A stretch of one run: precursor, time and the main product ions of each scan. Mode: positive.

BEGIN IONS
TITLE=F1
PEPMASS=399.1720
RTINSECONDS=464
136.0945 28
155.0655 37
170.1933 22
172.0463 24
190.1233 15
207.0587 21
223.0954 16
243.1862 25
250.0936 17
253.0583 25
256.0735 23
267.1232 58
283.1147 32
283.1240 21
284.1268 16
294.1823 15
297.1256 32
297.1381 77
299.1553 80
319.2506 31
327.1373 38
343.1216 50
343.1493 100
344.1356 26
358.2145 23
359.2155 26
359.2345 48
378.1267 19
END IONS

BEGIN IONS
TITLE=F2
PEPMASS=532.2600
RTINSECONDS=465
95.0860 82
124.0749 36
134.8513 100
217.1756 39
231.0447 33
252.1438 63
253.2371 36
257.1223 33
261.1522 40
272.0832 33
290.1169 40
302.1059 52
315.1855 34
335.1469 37
338.1990 55
341.1451 42
380.9843 91
381.3219 36
391.2641 34
398.0847 84
425.2217 42
442.2570 36
457.2275 37
463.2514 87
486.2752 51
513.3963 39
516.8434 34
518.2833 57
END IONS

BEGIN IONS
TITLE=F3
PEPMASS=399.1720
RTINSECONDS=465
107.0507 17
129.0786 35
132.0439 16
175.0388 28
181.0487 19
181.0880 17
211.0777 20
225.0749 24
257.2234 27
258.0003 18
261.1127 49
262.1413 41
266.2309 19
267.1237 48
268.1352 21
271.0852 18
281.2161 17
283.1339 17
297.1341 100
298.1350 36
298.1486 26
299.1544 49
318.2218 17
327.1400 79
340.2961 28
343.1419 69
358.2556 19
381.2075 30
END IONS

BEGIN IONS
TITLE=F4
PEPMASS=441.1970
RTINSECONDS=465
91.0569 66
139.0078 72
142.1284 59
145.0999 76
157.1053 46
177.1747 66
199.9648 49
207.1375 55
209.1546 37
229.1239 55
242.1708 46
252.1149 83
258.1375 41
264.2088 44
273.0752 46
281.2295 68
285.1471 61
291.1974 96
295.1826 52
297.3537 37
309.2325 55
327.2301 100
355.2295 80
400.1718 66
401.1766 62
423.1461 41
423.7017 51
441.1928 99
END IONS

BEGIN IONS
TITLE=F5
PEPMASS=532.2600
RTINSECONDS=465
143.0747 40
208.0640 40
220.0471 40
237.1392 78
264.0708 70
266.0618 42
276.0101 42
282.1491 40
331.2126 58
353.0613 100
378.1721 47
379.2552 40
384.7684 67
389.6846 63
409.2845 42
411.1867 42
424.8815 40
446.2213 47
447.3804 47
450.9712 52
461.7559 40
473.1116 45
487.1677 67
489.1533 43
489.7817 50
491.2327 45
492.2593 65
523.6934 42
END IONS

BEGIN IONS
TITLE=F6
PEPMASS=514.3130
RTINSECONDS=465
98.0956 3
99.0451 7
124.1171 7
133.0930 8
142.1287 6
152.1075 100
152.1199 13
153.1093 5
170.1178 10
171.1046 8
171.1257 3
223.0864 3
227.1224 10
227.1334 17
245.1416 4
252.1947 34
252.2093 8
259.1294 4
265.1052 6
270.2056 11
313.2036 4
326.2313 10
412.1638 4
474.0270 3
496.2114 4
END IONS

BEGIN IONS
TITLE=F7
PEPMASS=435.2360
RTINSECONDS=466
107.0524 31
109.1083 35
112.1165 39
114.0928 34
176.0693 42
189.0564 26
239.1723 25
243.1384 31
247.1353 29
253.2263 26
264.1580 40
264.1740 35
302.0926 25
307.1436 32
309.2376 51
317.1400 37
330.1711 29
333.2061 33
354.1153 32
359.2170 26
390.1729 48
394.2100 27
401.2485 43
417.2131 29
417.2780 100
417.3224 54
418.2642 41
435.2346 66
END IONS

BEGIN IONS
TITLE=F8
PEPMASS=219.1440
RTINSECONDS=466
93.0744 13
117.0773 10
119.0877 19
121.1012 12
121.1123 13
122.1099 5
131.0820 8
132.1161 5
133.0994 22
133.1124 9
141.0128 7
143.0845 17
144.0934 8
145.1002 15
147.1164 10
157.0985 9
159.1185 10
161.1039 5
161.1366 25
173.0982 12
174.1064 7
187.1157 9
188.1346 6
189.1422 7
189.1580 5
201.0415 7
203.1426 100
204.0929 7
END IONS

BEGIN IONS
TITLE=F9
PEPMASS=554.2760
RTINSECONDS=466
99.9947 49
148.0238 34
199.0798 40
232.0973 59
283.1376 100
295.1632 45
311.1068 33
311.9753 34
313.1446 33
313.2174 36
361.2656 31
363.1103 33
377.6892 42
399.1123 67
407.4937 63
411.1757 38
425.7044 33
440.0815 31
446.1154 37
452.2183 38
455.1188 37
455.1666 42
455.2660 34
469.1576 37
492.2446 34
495.2346 37
514.1851 59
515.6582 52
END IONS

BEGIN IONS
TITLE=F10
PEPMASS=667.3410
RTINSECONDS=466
120.0825 28
131.0531 24
133.0965 24
139.1212 20
177.1263 24
205.0065 23
216.1288 20
248.1196 32
269.1792 28
271.1470 20
306.1004 27
330.8175 24
391.1001 28
400.1609 20
453.1380 100
536.1811 31
543.9612 27
549.1590 20
568.3239 34
569.3189 25
577.3459 24
581.3090 28
588.3164 20
623.4523 20
626.2247 25
638.8353 25
638.8616 20
650.3134 24
END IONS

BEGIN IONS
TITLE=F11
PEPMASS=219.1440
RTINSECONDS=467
91.0465 11
91.0583 12
93.0760 13
95.0869 9
96.9674 9
105.0700 22
107.0903 9
115.0606 11
119.0868 27
120.0805 10
121.1059 11
131.0844 11
133.1044 29
133.1140 8
136.9896 17
141.0124 12
145.1019 14
147.1170 23
170.1113 21
173.0540 10
179.0797 13
185.1418 11
189.0742 14
189.1308 8
190.0785 7
201.0458 12
203.1468 100
204.1476 34
END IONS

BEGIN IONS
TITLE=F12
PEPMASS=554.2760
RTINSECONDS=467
109.0664 36
165.0993 31
174.0740 33
191.1657 24
197.0449 25
224.2377 27
226.1368 36
227.1269 25
233.1159 67
251.7789 32
256.1414 25
262.1380 25
290.1114 47
304.2404 27
353.3239 55
357.1572 34
374.2602 26
375.1436 33
400.4865 31
436.2574 57
439.3018 25
444.2416 35
447.2127 100
460.2880 25
463.1525 33
473.1480 26
495.2230 41
513.3509 27
END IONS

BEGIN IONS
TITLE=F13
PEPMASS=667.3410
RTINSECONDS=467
149.0260 38
160.0772 21
208.0600 20
265.1138 100
266.1216 22
282.1360 21
305.0953 23
309.2104 30
317.1622 34
349.1801 26
411.2943 33
432.7242 51
453.1251 26
458.2972 42
463.2184 33
493.7534 20
545.0607 21
581.3389 22
585.9460 25
586.0577 20
590.1662 20
601.2556 24
608.0864 22
613.8599 23
614.3760 24
621.4028 46
628.8515 40
638.3232 21
END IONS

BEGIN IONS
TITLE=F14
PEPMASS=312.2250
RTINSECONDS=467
93.0698 6
107.0886 11
149.1328 7
166.1607 100
167.1735 7
176.1469 6
194.1553 40
194.1680 13
195.1573 9
256.2104 5
285.1385 5
END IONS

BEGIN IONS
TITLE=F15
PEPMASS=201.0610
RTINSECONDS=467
77.0368 6
77.0425 11
78.0413 5
89.0402 6
91.0490 6
91.0566 19
92.0598 5
105.0413 6
115.0563 44
115.0635 14
116.0663 10
127.0576 24
128.0601 44
128.0697 12
129.0676 43
129.0744 44
131.0842 8
141.0699 20
142.0790 26
152.0632 8
152.0680 13
152.1258 6
153.0696 62
154.0700 11
154.0806 61
155.0837 100
156.0908 14
165.0740 6
END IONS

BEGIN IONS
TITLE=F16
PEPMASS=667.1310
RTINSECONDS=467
129.0522 20
207.0796 53
215.0902 79
232.2176 20
258.1153 44
265.0934 24
265.1101 52
277.1870 21
310.2512 22
360.2627 22
393.7138 22
395.1025 28
403.1103 29
409.2680 20
433.8429 21
453.1127 100
453.1252 47
520.0540 33
542.4330 22
569.0630 22
607.2991 37
608.0591 25
621.2050 25
630.8842 22
631.3146 30
638.3484 26
638.8459 37
658.8592 24
END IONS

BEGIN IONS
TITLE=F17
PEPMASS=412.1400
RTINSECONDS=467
121.0289 8
135.0513 7
149.0211 40
149.0300 7
158.9157 6
160.0311 7
189.0518 8
189.0621 13
207.0618 12
207.0707 9
245.0997 9
247.1027 10
285.2300 6
288.2097 6
289.1090 24
289.1215 30
297.0417 100
298.0391 8
311.0656 12
330.2264 17
337.0121 6
355.0888 16
371.1653 7
371.2633 6
380.1272 8
380.1485 30
381.1606 8
412.1453 13
END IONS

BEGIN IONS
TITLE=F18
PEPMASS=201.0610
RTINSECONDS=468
77.0385 9
77.0455 12
79.0571 8
91.0594 6
114.0506 6
115.0549 55
117.0691 8
126.0507 6
127.0531 35
128.0622 70
129.0690 72
129.0781 23
130.0745 9
130.0795 5
131.0838 10
141.0717 12
141.0776 20
142.0807 32
152.0640 10
153.0704 76
154.0748 26
154.0827 20
155.0836 100
155.0946 29
156.0855 5
165.0675 5
173.0631 5
183.0770 7
END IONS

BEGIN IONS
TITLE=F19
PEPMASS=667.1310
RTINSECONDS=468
181.0766 26
215.0992 29
221.1126 22
242.1679 27
265.0991 100
265.1101 77
265.1202 50
283.1213 24
302.2069 24
351.1823 57
354.1643 22
360.2150 28
375.1658 26
421.1316 23
429.3646 38
453.1038 58
453.1226 86
487.3825 23
502.0166 30
586.1361 35
603.2779 23
609.3329 40
627.3282 40
638.3442 28
638.8329 40
650.2190 34
650.4514 35
667.1365 24
END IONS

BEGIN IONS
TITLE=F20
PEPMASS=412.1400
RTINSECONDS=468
121.0281 3
149.0229 24
157.1007 7
189.0585 21
207.0658 5
207.0757 6
281.0513 5
289.1158 100
290.1138 10
290.1255 16
297.0359 18
297.0495 20
355.0801 10
355.0927 6
372.8172 4
380.1391 5
380.1528 11
END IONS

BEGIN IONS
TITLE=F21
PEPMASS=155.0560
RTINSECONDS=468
72.9338 11
72.9430 20
77.0350 12
79.0545 5
83.0499 10
90.0417 6
101.0330 7
115.0527 25
115.0594 13
115.0658 8
126.0458 11
126.0522 8
127.0552 100
128.0616 76
128.0700 16
129.0675 39
129.0748 21
129.0825 5
130.0750 10
141.0446 6
151.0577 5
152.0529 13
152.0637 40
153.0717 68
END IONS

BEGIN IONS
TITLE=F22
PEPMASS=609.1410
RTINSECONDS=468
105.0362 8
179.0338 66
189.0526 16
207.0793 8
223.1473 10
229.0515 12
265.1077 100
265.1185 26
266.1172 16
282.1413 9
287.1060 18
295.1326 17
328.2532 8
331.1695 8
355.0846 13
357.1939 17
370.3033 14
372.1076 8
397.4129 9
434.1952 27
471.1547 12
471.1761 27
552.2795 9
568.1554 8
572.0620 9
592.1460 9
601.1715 13
601.2889 9
END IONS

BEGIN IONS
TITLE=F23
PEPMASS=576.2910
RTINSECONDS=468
120.0805 38
123.0421 33
139.1146 36
177.1081 33
207.0868 40
229.0527 38
248.0174 33
276.9665 33
292.2074 48
342.1801 40
371.0621 100
372.2050 37
378.2480 74
389.3169 64
408.2181 62
431.2307 44
439.2634 66
442.1261 36
453.2699 44
504.0150 37
514.3743 66
515.3396 47
530.1620 62
536.2897 53
536.3148 62
547.3091 41
558.2917 37
559.7641 45
END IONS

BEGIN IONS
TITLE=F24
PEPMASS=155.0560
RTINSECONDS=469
72.9376 11
77.0409 7
80.0538 6
87.0161 5
89.0381 5
91.0582 9
95.0574 6
103.0539 6
113.0417 17
115.0520 48
115.0581 100
126.0486 14
127.0465 17
127.0566 40
128.0590 27
128.0665 54
129.0631 5
129.0726 14
139.0532 7
151.0573 9
151.0643 11
152.0597 18
153.0659 19
153.0759 62
END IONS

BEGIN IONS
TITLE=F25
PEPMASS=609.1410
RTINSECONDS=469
163.1266 16
179.0286 100
179.0368 98
185.1376 29
196.1078 15
207.0645 50
229.0493 93
265.1033 86
266.1069 18
267.1102 17
293.2515 22
329.1331 18
355.2458 18
356.0848 20
386.0896 17
421.1527 17
429.1967 15
436.2448 18
461.2346 18
471.1596 53
471.1779 55
472.2028 18
481.1861 16
493.1544 19
545.3808 15
568.2809 26
569.2688 37
587.3552 25
END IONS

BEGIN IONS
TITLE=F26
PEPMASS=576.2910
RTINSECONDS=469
96.0924 54
133.0849 43
171.1156 31
207.0674 31
277.0968 25
287.0999 27
295.1407 28
337.1011 38
360.1661 40
381.1565 27
383.2156 60
384.1164 30
394.7076 27
422.2329 28
427.2639 25
432.1183 25
464.9744 48
468.2745 25
472.2342 100
478.2450 26
479.2077 24
505.3401 38
532.2578 28
535.1875 24
535.2196 46
536.2064 64
540.4455 24
559.3611 57
END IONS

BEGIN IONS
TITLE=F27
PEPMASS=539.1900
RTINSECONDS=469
139.0385 7
181.0831 13
195.0690 51
196.0759 12
211.0591 7
241.1767 7
270.1099 11
276.1244 9
277.1646 8
281.0868 18
281.1028 100
282.0965 10
327.1364 7
340.2068 8
346.6837 10
349.0900 9
357.1729 14
367.1140 7
367.1355 55
368.1391 28
368.1501 18
374.1668 7
413.2196 7
414.6716 7
453.1765 67
454.1854 14
458.0578 13
522.2949 7
END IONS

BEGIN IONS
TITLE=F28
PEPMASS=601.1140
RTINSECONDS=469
149.0218 4
207.0635 27
229.0409 16
229.0515 41
286.1490 4
292.1869 4
305.1129 6
329.1057 7
329.1315 4
355.0880 11
395.0668 6
395.0825 17
395.1030 5
413.1174 12
413.1321 9
414.1279 7
435.1109 9
436.1199 5
453.1153 100
454.1074 5
454.1291 18
456.1914 4
474.2296 6
540.8464 4
561.2409 7
561.2618 25
583.1963 5
583.2728 8
END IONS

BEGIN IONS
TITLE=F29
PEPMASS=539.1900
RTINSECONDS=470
79.0540 13
129.0534 17
154.1292 14
185.1027 17
192.1457 9
207.0670 15
221.0954 13
281.0951 20
281.1079 50
281.1234 28
330.1098 9
341.2244 10
355.0557 14
367.1188 12
367.1396 100
380.7429 15
382.2077 17
412.2529 10
422.2891 12
425.7128 9
453.1772 61
482.1532 11
487.3009 12
489.2790 11
494.3117 31
496.2918 11
499.2531 14
531.3036 10
END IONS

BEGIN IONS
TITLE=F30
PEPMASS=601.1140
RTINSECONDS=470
135.0781 8
149.0234 19
154.0666 10
188.1362 10
207.0721 30
207.0795 13
229.0396 23
229.0508 35
277.1874 14
291.1439 15
294.2392 10
295.1298 8
310.2648 8
323.1518 9
355.0874 14
413.1300 100
415.2017 9
435.1094 49
453.1045 65
453.1244 60
454.1210 23
454.1325 11
509.1592 10
520.0515 15
561.2560 30
561.2942 8
583.3441 10
589.8109 10
END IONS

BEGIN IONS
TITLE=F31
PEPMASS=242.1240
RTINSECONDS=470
67.0611 5
91.0231 5
97.1048 10
109.1036 8
109.1114 5
139.0544 6
143.0876 23
144.0855 7
154.0687 5
159.0932 5
167.0728 11
170.1007 5
172.0750 13
173.0938 7
182.0976 8
186.0943 61
200.1097 100
200.1366 5
201.1067 6
201.1193 11
209.1189 8
209.1288 13
212.1043 28
212.1131 25
213.1132 9
214.1226 7
226.1260 7
227.1323 11
END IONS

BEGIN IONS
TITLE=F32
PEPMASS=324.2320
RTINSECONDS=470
81.0713 21
83.0851 10
91.0594 21
95.0801 11
100.1120 15
105.0716 13
122.0995 12
123.0741 13
124.0771 18
127.9865 10
137.0630 16
138.0785 13
146.0143 14
164.1195 12
174.1219 10
179.1145 12
189.1336 100
195.0618 24
207.0327 12
219.1625 12
239.1736 11
257.0809 11
264.1403 11
264.1789 11
268.2143 11
279.0868 14
281.1461 14
324.2311 15
END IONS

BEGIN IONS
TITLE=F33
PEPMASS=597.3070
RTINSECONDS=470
143.1140 24
144.0757 21
157.1093 11
200.0930 12
211.0966 13
249.1098 10
251.1562 11
289.1138 11
341.1300 11
387.1656 17
398.1459 10
402.7684 10
409.2161 100
409.2464 11
410.2294 20
414.1167 19
425.7376 10
429.2595 10
437.2087 19
447.2192 11
485.1646 38
515.3099 11
520.1254 11
574.2173 10
580.2953 13
580.4055 14
582.3831 13
594.3423 11
END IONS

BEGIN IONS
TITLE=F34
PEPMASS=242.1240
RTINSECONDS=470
95.0844 9
105.0413 4
109.1044 18
114.9560 3
117.0359 5
121.1108 7
123.1143 5
129.0690 8
137.1339 4
141.0757 5
144.0818 5
157.0668 3
158.1037 4
167.0746 7
183.1071 4
184.1176 5
186.0905 60
188.1098 5
197.0986 4
200.1064 100
201.1133 5
209.1122 4
209.1197 6
212.1072 44
213.1107 9
227.0781 3
227.1358 10
228.0875 10
END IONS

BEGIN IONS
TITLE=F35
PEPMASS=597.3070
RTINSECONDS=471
121.0625 15
133.0877 16
165.0859 10
190.0570 20
199.0626 14
211.0976 35
215.1308 16
249.1265 9
285.1413 11
310.1935 10
324.1342 9
396.1778 17
409.2174 100
412.0958 11
437.2154 40
463.2207 11
476.4820 13
508.1549 11
545.3979 9
547.2332 10
587.0149 11
588.2683 10
590.3562 14
END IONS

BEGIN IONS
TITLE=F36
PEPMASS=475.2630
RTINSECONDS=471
97.0695 41
98.0380 72
100.1124 31
114.0971 29
166.1242 29
221.0849 62
221.0939 56
271.0886 28
295.1424 39
311.1473 32
318.6599 28
329.1445 29
347.1079 37
351.0876 28
354.1912 28
387.2654 28
393.1478 100
395.1460 58
402.2155 30
404.2613 32
426.2627 29
430.1822 31
433.0902 34
435.0223 31
439.2300 35
458.2840 34
458.3551 28
468.7298 47
END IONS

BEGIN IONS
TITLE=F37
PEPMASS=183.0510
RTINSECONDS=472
59.9299 8
77.0373 17
81.0689 6
97.9721 37
99.9656 7
100.9682 16
101.9788 9
101.9835 10
115.0559 35
115.0629 7
116.0614 13
127.0529 22
127.0617 20
128.0590 75
128.0666 18
129.0729 33
151.0572 8
152.0587 11
153.0695 100
154.0744 29
154.0821 23
155.0824 22
155.0884 21
165.0691 13
166.0826 7
168.0674 14
168.0784 19
169.0895 13
END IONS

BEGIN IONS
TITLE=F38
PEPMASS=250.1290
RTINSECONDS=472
69.0713 7
91.0585 15
93.0714 12
107.0979 11
111.0810 6
119.0942 7
122.9538 7
123.1117 10
124.0632 7
138.1016 13
140.9616 6
144.0888 11
149.1005 7
162.0490 6
169.0500 6
176.0700 12
177.0829 9
180.0970 7
208.0872 10
209.1161 6
220.1155 22
221.1149 86
221.1268 66
222.1176 12
222.1312 24
234.1284 39
235.1368 100
236.1353 37
END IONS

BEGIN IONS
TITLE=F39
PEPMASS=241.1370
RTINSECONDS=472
77.0110 33
93.0727 27
95.0834 23
102.0872 26
105.0779 18
107.0876 29
109.1001 58
118.0870 33
121.1065 26
131.0770 20
131.0893 18
135.1190 51
143.0877 22
153.0749 18
159.0290 21
185.1201 52
186.0896 32
186.0976 100
198.0875 27
200.1068 49
200.1937 35
201.0732 44
212.1036 23
212.1546 21
213.1162 24
213.1281 45
214.0699 19
224.1113 28
END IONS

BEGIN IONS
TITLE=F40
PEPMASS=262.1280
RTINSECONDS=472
81.0712 3
90.0500 4
105.0672 6
130.0744 5
130.0816 5
137.0801 3
138.0620 3
145.0685 4
156.0891 9
159.0419 6
160.0516 4
161.0456 8
175.1152 7
189.0636 6
189.0841 3
202.9068 3
206.1068 5
208.1219 4
221.0893 4
231.0833 4
232.1151 79
233.1185 35
233.1317 6
234.1228 10
246.1319 30
247.1362 100
248.1370 10
248.1480 22
END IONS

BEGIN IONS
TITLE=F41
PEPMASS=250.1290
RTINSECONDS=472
69.0692 10
77.0378 8
105.0740 10
109.0533 9
119.0871 8
123.0503 23
123.1190 10
133.1079 8
135.0356 10
145.1017 13
150.9958 8
180.1018 10
192.9811 15
193.1274 12
205.1104 10
207.1094 9
208.1118 23
221.1233 100
221.1358 32
222.1313 13
222.1399 10
223.0675 10
223.1300 9
224.1436 9
234.1282 53
234.1425 14
235.1335 52
235.1435 42
END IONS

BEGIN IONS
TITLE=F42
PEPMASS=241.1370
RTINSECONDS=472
77.0413 28
81.0689 10
83.0851 13
95.0884 21
109.0995 17
121.1045 13
123.1126 7
123.1204 8
129.0058 7
129.0698 20
135.1128 12
136.1164 8
144.0779 11
150.9716 12
169.0999 6
171.0981 10
171.1076 11
186.0833 25
186.0956 23
198.0908 18
200.1081 100
200.1218 45
200.2012 9
200.2096 13
209.1344 23
212.1058 26
224.1375 21
227.1697 12
END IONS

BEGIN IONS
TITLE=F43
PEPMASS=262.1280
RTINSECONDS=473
81.0698 8
95.0390 6
97.0686 6
114.0943 8
121.1027 10
129.0730 10
131.0510 7
135.1211 7
137.1335 6
137.9637 7
142.0768 12
156.0870 10
165.0740 6
175.1185 18
178.0806 6
189.0776 9
192.0995 6
203.0851 7
205.0898 8
206.1066 6
229.0976 11
232.1125 38
233.1149 38
234.1303 6
246.1276 49
247.1293 21
247.1420 100
248.1417 27
END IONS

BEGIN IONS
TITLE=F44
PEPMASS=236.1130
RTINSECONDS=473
95.0489 4
112.1235 4
138.9689 5
154.0644 3
166.0783 3
166.1290 3
194.1038 3
206.0939 4
206.1009 13
207.1054 5
208.1096 6
208.1226 3
221.1226 100
222.1241 19
END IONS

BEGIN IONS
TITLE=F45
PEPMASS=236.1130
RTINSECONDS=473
110.1149 4
205.0859 4
206.0988 4
208.1083 5
220.1166 15
221.1231 100
222.1221 13
END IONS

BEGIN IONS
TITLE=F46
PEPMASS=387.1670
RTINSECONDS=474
83.0504 13
101.0683 7
131.0827 3
155.0984 6
157.0070 7
175.0162 100
176.0286 3
190.1423 5
203.1028 3
215.0426 3
219.1463 10
228.0549 4
231.0757 24
259.1216 3
260.7455 3
275.0611 12
275.0793 17
276.0770 9
305.8975 6
306.1458 3
331.1306 68
332.1413 17
346.1946 4
END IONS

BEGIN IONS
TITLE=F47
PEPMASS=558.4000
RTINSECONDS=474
59.0482 19
115.0816 10
116.0782 6
117.0805 13
117.0915 100
118.0957 6
175.1361 70
175.1464 17
175.1710 6
176.1391 14
189.1231 6
214.1783 11
233.1887 13
241.0728 14
265.0932 16
283.2298 7
291.2194 13
309.2430 9
347.1102 7
377.1403 6
480.2312 7
496.2801 6
499.2342 13
502.1944 12
511.2802 12
513.1852 10
513.2291 13
517.2981 8
END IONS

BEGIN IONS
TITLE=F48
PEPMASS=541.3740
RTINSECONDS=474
102.1033 13
105.0739 16
115.0753 20
117.0947 100
141.0512 13
157.1223 13
175.1298 12
184.0733 9
231.0940 11
233.1772 14
236.1244 13
249.1129 12
265.1402 12
280.0730 16
295.1335 9
302.1898 13
309.2133 13
338.1837 10
350.1852 9
365.1755 8
418.2376 13
419.0838 9
428.2591 12
441.8133 12
442.8181 13
483.3615 10
529.2274 13
539.2156 11
END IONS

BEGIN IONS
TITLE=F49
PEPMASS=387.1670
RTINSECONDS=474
83.0483 9
98.0997 7
129.0703 3
161.0593 3
175.0169 100
176.0222 10
207.1366 4
211.1312 4
227.0495 13
231.0840 8
243.0870 5
275.0596 7
275.0714 23
289.1531 4
304.1289 9
331.1313 67
332.1396 7
372.8734 3
END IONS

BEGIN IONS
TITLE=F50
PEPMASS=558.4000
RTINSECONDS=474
57.0346 7
98.9904 7
117.0928 100
156.0021 13
160.0901 11
169.0661 15
169.1109 15
173.1161 13
175.1342 67
229.0582 7
233.1770 14
291.2166 12
309.2464 12
361.0905 9
368.2727 13
395.1254 13
405.1747 10
413.1737 10
415.6532 7
474.7228 12
517.2584 21
523.2025 9
536.3094 17
539.1904 13
541.2875 10
541.3782 8
541.7631 9
558.4025 11
END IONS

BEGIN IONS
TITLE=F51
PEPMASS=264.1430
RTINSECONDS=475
51.0270 4
93.0737 4
108.0955 4
124.0114 4
133.1037 8
136.0828 11
149.0253 11
151.0899 5
153.0744 4
178.1230 4
204.0262 4
204.0910 7
207.0612 6
207.1041 11
221.1185 5
221.1449 4
222.1302 17
230.1062 4
231.0346 5
234.1293 15
235.1392 100
236.1517 12
248.1432 10
249.0587 6
249.1496 9
250.1646 4
261.0616 4
264.1442 12
END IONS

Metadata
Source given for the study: cover crops
Preparation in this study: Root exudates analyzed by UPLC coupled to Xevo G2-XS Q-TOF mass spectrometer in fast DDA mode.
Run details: material: root exudate
Dataset: CoverCrop RootExudates LCMS/MS DDA
